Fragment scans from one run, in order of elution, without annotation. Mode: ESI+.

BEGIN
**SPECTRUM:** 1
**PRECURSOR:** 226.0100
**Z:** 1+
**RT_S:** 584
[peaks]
x 69.0700, y 80; x 91.0542, y 100;
x 136.0173, y 49; x 140.9590, y 53
END

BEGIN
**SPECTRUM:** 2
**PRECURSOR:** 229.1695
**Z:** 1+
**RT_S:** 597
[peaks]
x 102.8672, y 3; x 147.9247, y 2;
x 229.1696, y 100
END

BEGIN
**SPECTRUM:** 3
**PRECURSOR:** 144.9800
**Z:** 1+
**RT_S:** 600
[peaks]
x 62.9294, y 20; x 103.9553, y 15;
x 120.9647, y 2; x 121.9660, y 100;
x 144.9823, y 4
END

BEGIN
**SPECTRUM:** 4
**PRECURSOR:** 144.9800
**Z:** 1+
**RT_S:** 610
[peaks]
x 62.9294, y 16; x 75.9552, y 1;
x 103.9552, y 13; x 117.9154, y 1;
x 120.9655, y 2; x 121.9660, y 100;
x 130.9820, y 1; x 144.9821, y 6
END

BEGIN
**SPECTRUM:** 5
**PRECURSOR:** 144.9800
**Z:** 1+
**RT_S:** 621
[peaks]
x 62.9293, y 20; x 103.9553, y 13;
x 120.9645, y 1; x 121.9660, y 100;
x 131.9616, y 1; x 144.9825, y 4
END

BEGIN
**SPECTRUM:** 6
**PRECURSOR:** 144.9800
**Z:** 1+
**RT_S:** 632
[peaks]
x 56.9513, y 1; x 62.9293, y 16;
x 72.0042, y 1; x 103.9554, y 13;
x 120.9651, y 6; x 121.9660, y 100;
x 144.9825, y 3
END

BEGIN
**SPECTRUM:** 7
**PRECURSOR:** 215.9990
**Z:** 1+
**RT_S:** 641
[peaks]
x 87.9150, y 13; x 87.9770, y 100;
x 173.9888, y 73
END

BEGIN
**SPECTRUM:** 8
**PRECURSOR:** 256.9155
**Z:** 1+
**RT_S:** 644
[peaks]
x 65.0352, y 51; x 71.9239, y 67;
x 140.9782, y 69; x 173.9880, y 100;
x 242.2643, y 74
END

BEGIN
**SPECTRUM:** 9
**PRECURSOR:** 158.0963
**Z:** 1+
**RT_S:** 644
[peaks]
x 88.9028, y 4; x 90.9766, y 15;
x 102.0910, y 5; x 158.0963, y 100
END

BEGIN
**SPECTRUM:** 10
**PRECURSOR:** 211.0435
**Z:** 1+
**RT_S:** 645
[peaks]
x 119.9569, y 34; x 151.0107, y 9;
x 152.0066, y 100
END

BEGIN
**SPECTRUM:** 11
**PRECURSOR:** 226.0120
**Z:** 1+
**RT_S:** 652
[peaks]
x 95.0310, y 100
END

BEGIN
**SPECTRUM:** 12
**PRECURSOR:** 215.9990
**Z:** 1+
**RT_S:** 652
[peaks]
x 87.9769, y 100; x 173.9889, y 26;
x 211.8596, y 16
END

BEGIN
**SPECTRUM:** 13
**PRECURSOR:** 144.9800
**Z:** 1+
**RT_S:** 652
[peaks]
x 62.9293, y 22; x 103.9554, y 14;
x 120.9648, y 4; x 121.9660, y 100;
x 144.9820, y 5
END

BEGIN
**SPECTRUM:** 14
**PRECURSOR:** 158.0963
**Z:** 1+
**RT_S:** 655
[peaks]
x 57.0701, y 2; x 90.9764, y 28;
x 93.0281, y 3; x 149.0196, y 3;
x 158.0962, y 100
END

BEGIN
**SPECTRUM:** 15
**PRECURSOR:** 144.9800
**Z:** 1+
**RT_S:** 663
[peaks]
x 62.9294, y 19; x 103.9554, y 12;
x 120.9650, y 1; x 121.9660, y 100;
x 131.9614, y 1; x 144.9821, y 3
END

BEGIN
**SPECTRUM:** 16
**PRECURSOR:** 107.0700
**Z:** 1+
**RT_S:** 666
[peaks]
x 70.0706, y 7; x 90.9479, y 7;
x 103.0030, y 8; x 107.0730, y 100
END

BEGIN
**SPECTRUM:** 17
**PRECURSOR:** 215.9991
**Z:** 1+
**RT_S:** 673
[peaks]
x 87.0979, y 12; x 87.9770, y 100;
x 88.9136, y 11; x 165.2144, y 12;
x 173.9895, y 30; x 203.0976, y 13;
x 206.9086, y 12; x 210.9991, y 12
END

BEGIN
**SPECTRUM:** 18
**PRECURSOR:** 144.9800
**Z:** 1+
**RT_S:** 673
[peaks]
x 62.9294, y 20; x 103.9555, y 12;
x 120.9649, y 2; x 121.9660, y 100;
x 144.9825, y 4
END

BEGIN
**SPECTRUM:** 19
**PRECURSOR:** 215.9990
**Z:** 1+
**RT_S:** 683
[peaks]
x 60.0503, y 7; x 87.9769, y 100;
x 106.1291, y 10; x 173.9880, y 21
END

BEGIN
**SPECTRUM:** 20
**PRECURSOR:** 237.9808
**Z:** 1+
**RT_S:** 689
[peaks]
x 77.9012, y 5; x 87.9770, y 100;
x 231.9423, y 7
END

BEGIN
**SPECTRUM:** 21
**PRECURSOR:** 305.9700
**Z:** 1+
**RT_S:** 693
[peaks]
x 87.9770, y 100; x 152.9648, y 34;
x 195.9702, y 11; x 208.8587, y 7
END

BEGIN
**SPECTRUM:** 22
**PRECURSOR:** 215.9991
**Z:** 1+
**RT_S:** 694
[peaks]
x 59.9533, y 7; x 65.0631, y 8;
x 69.1024, y 8; x 69.9256, y 9;
x 87.9770, y 100; x 92.0621, y 9;
x 173.9884, y 22
END

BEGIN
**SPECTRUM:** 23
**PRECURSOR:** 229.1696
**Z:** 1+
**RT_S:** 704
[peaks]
x 211.1255, y 3; x 229.1695, y 100
END

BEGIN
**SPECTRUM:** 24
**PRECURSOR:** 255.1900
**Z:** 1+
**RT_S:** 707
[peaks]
x 69.0700, y 100; x 107.1116, y 53;
x 120.0812, y 56; x 234.9083, y 53
END

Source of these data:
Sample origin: Rattus
Acquired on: Q Exactive
Preparation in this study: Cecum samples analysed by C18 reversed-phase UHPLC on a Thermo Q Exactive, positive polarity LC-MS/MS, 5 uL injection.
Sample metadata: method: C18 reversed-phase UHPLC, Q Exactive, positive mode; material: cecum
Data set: SEED - Rat Cecum
Keywords: SEED, CMI, rat, cecum
